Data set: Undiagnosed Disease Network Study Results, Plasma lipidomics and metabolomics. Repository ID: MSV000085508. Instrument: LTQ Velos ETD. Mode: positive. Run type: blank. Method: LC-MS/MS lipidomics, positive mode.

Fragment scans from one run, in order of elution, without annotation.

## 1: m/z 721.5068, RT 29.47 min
531.2000 (10)
573.3505 (10)
591.3112 (17)
633.1282 (15)
645.1844 (7)
647.3867 (10)
660.8313 (13)
661.4824 (29)
663.4642 (23)
675.4516 (10)
688.9782 (12)
702.6245 (30)
703.5372 (100)
704.5642 (17)

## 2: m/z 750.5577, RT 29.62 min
607.3719 (10)
662.3187 (6)
663.4822 (100)
674.8570 (3)
690.3511 (8)
692.5673 (7)
714.5646 (3)
715.6862 (3)
716.3554 (4)
718.3304 (5)
731.9401 (13)
732.6077 (14)
733.5161 (6)
750.5563 (24)

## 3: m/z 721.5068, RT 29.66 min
591.0631 (15)
633.3772 (17)
643.4478 (9)
647.4186 (13)
661.5316 (32)
662.7803 (10)
663.5190 (17)
685.6721 (17)
687.4266 (12)
689.3824 (13)
702.7783 (47)
703.6066 (84)
704.6573 (17)
721.5162 (100)

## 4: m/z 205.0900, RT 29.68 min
103.9885 (3)
105.1141 (10)
135.0808 (6)
144.9967 (8)
147.1104 (5)
149.0687 (100)
159.2074 (10)
162.9952 (16)
163.8927 (10)
170.0454 (5)
172.2129 (5)
177.0780 (21)
187.0357 (30)
188.1676 (3)

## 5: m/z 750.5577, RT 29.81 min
546.5914 (3)
607.3656 (9)
620.4290 (2)
646.7404 (2)
663.3136 (100)
664.2261 (3)
690.4855 (3)
692.4192 (7)
704.6741 (3)
715.3965 (4)
718.4075 (2)
731.8621 (10)
732.5739 (24)
733.5268 (7)

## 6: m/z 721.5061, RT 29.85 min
591.2725 (25)
619.4568 (10)
633.4684 (13)
645.4766 (12)
647.4630 (12)
660.7511 (17)
661.4520 (29)
662.6354 (13)
663.4848 (26)
675.5228 (14)
687.5604 (10)
702.6830 (41)
703.5898 (100)
704.4630 (37)

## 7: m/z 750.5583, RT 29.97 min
607.1941 (9)
663.2957 (100)
665.3782 (3)
676.5122 (3)
689.8356 (3)
690.6215 (4)
692.4758 (5)
714.6598 (3)
715.4936 (3)
716.3220 (3)
718.4022 (5)
732.3458 (26)
733.4572 (6)
750.5602 (21)

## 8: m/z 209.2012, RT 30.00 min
123.1074 (4)
135.1325 (7)
139.1595 (22)
149.0377 (50)
151.0938 (10)
153.1384 (3)
164.0860 (3)
166.9265 (34)
168.1681 (3)
177.1664 (9)
181.2047 (5)
190.0631 (4)
191.0408 (100)
192.0547 (10)

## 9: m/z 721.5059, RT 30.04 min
531.2016 (23)
533.3035 (13)
591.2357 (21)
633.2806 (32)
647.3416 (16)
661.4129 (52)
662.5236 (12)
663.4705 (30)
685.6029 (19)
686.5738 (18)
689.5967 (23)
702.7556 (41)
703.5504 (100)
704.6493 (20)

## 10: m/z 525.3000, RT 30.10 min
279.1590 (12)
337.2049 (10)
352.8564 (8)
451.1918 (11)
465.2746 (40)
466.5334 (17)
467.3518 (30)
479.3356 (12)
489.3774 (9)
506.4731 (23)
507.2902 (100)
508.0092 (93)
508.9920 (11)
516.5517 (18)

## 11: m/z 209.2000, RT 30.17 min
99.0907 (7)
100.0474 (18)
121.0144 (12)
139.0172 (38)
148.9564 (49)
150.9975 (11)
152.1190 (6)
163.0353 (11)
167.0161 (61)
173.1819 (7)
176.9966 (12)
182.1460 (51)
191.0510 (100)
192.1526 (8)

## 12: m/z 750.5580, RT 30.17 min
97.0643 (8)
123.0803 (8)
128.9071 (8)
164.9058 (7)
197.0806 (8)
200.8129 (6)
495.2660 (53)
551.3288 (100)
566.5362 (7)
607.3904 (68)
614.9360 (6)
625.8474 (7)
663.4490 (16)
669.1345 (7)

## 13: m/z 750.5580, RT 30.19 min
607.2484 (9)
663.2595 (100)
664.5088 (3)
665.2646 (3)
689.8534 (3)
690.5135 (3)
691.5510 (3)
692.3015 (7)
693.2410 (3)
704.2205 (3)
718.3598 (6)
731.6450 (7)
732.4738 (23)
733.5893 (3)

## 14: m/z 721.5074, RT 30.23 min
531.2679 (25)
591.3965 (16)
633.3472 (27)
647.4153 (25)
661.4549 (45)
662.3912 (14)
663.4680 (32)
675.7103 (13)
685.6996 (21)
686.5515 (12)
689.5303 (14)
702.7393 (46)
703.6067 (100)
704.5809 (18)

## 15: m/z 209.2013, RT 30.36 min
109.0562 (7)
123.0605 (10)
138.9997 (24)
148.9902 (51)
151.1215 (17)
153.0731 (10)
163.1638 (12)
167.0727 (46)
176.9923 (6)
181.1349 (6)
182.2154 (39)
190.1308 (9)
191.0377 (100)
192.2030 (7)

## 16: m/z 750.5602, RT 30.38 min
604.0561 (3)
607.3238 (9)
620.2276 (4)
630.5782 (3)
662.3335 (7)
663.3637 (100)
674.5064 (3)
687.6389 (3)
690.4292 (9)
691.6585 (4)
692.5546 (7)
731.6279 (9)
732.5634 (24)
733.5816 (10)

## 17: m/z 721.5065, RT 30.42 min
285.0442 (15)
311.1746 (21)
383.0963 (14)
501.2178 (17)
591.3040 (38)
633.3772 (29)
643.6377 (15)
647.1857 (25)
661.2592 (62)
663.4529 (39)
686.8257 (16)
702.6117 (57)
703.5469 (100)
704.5981 (39)

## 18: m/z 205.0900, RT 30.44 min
97.1262 (3)
104.0117 (14)
105.0382 (17)
123.0979 (4)
124.9486 (3)
135.1392 (5)
145.0671 (6)
148.9898 (100)
159.0760 (4)
161.1368 (5)
163.0425 (15)
163.9114 (20)
177.1143 (19)
187.0502 (25)

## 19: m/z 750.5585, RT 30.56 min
607.4026 (9)
619.4489 (2)
663.2993 (100)
687.6033 (4)
690.3860 (12)
691.3640 (3)
692.5208 (8)
704.6911 (3)
715.5400 (3)
718.3512 (6)
731.5460 (6)
732.4985 (24)
733.5096 (6)
750.5538 (29)

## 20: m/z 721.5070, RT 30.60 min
443.2542 (14)
515.3521 (16)
531.3882 (16)
533.4996 (15)
591.3779 (19)
633.4270 (35)
660.5615 (16)
661.4641 (41)
663.3847 (35)
686.7370 (15)
689.4454 (26)
702.6218 (58)
703.6577 (100)
704.6329 (30)

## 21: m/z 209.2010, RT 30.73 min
135.0204 (5)
139.1743 (22)
148.9682 (63)
150.9601 (8)
152.1739 (8)
153.0870 (10)
163.0914 (9)
166.9231 (39)
173.1232 (7)
177.1201 (7)
180.9915 (6)
182.1243 (54)
191.1111 (100)
192.1873 (10)

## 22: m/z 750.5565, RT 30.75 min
415.3011 (4)
557.3488 (4)
607.3708 (14)
619.8445 (4)
662.6718 (18)
663.4107 (100)
665.1285 (5)
690.5760 (4)
692.4493 (8)
704.1044 (4)
718.5007 (4)
732.0098 (12)
732.7438 (25)
733.5215 (16)

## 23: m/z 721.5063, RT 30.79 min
471.2696 (12)
533.2020 (15)
575.2493 (18)
589.3849 (18)
591.3399 (28)
633.3361 (37)
647.4234 (20)
661.4309 (52)
663.4755 (20)
687.5060 (20)
689.4428 (23)
702.6042 (26)
703.5563 (100)
704.5013 (40)

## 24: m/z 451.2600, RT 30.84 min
109.1012 (89)
123.0418 (74)
123.1176 (100)
137.0573 (85)
137.1326 (50)
192.1850 (46)
197.0773 (56)
211.0946 (84)
229.1033 (50)
271.1148 (75)
273.7935 (49)
285.9406 (48)
432.4178 (47)
433.4033 (65)

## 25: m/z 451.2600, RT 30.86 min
223.2043 (6)
337.2609 (5)
363.3359 (7)
377.2808 (11)
391.2458 (12)
392.3394 (7)
393.2067 (13)
394.2525 (5)
405.3614 (5)
415.3425 (13)
419.4087 (8)
432.4251 (19)
433.3344 (100)
434.3120 (12)

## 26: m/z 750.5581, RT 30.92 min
607.3433 (11)
620.2844 (5)
663.3067 (100)
665.4393 (4)
676.4537 (3)
689.8026 (6)
690.6354 (4)
691.7220 (4)
692.6244 (7)
704.4625 (4)
715.4429 (4)
718.3711 (7)
732.4373 (25)
733.5045 (8)

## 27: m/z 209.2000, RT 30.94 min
100.1330 (11)
110.0756 (7)
139.1391 (22)
148.9766 (63)
151.0341 (10)
151.9705 (7)
153.1312 (12)
163.0914 (10)
166.1813 (6)
167.0314 (50)
181.2076 (7)
182.1826 (38)
191.0334 (100)
192.0067 (6)

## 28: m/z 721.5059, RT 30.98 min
443.1513 (8)
533.3260 (12)
591.4337 (13)
633.4008 (14)
647.3684 (8)
660.8397 (8)
661.5284 (44)
673.4323 (8)
686.6877 (10)
689.4196 (20)
702.5422 (26)
703.5031 (63)
704.4792 (15)
721.5044 (100)

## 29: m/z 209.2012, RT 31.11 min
113.0748 (5)
134.9731 (5)
139.0178 (31)
148.9686 (50)
149.9356 (5)
151.0451 (8)
152.1147 (8)
153.1901 (9)
163.0509 (11)
166.9839 (38)
177.1876 (5)
182.2243 (37)
191.0678 (100)
192.1508 (6)

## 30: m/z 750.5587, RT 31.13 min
364.2253 (4)
607.4720 (13)
662.3916 (7)
663.4402 (100)
665.3987 (4)
690.4722 (11)
692.5883 (9)
714.5868 (7)
715.5671 (3)
716.4160 (5)
718.6073 (4)
732.0364 (13)
732.7024 (20)
733.6006 (10)
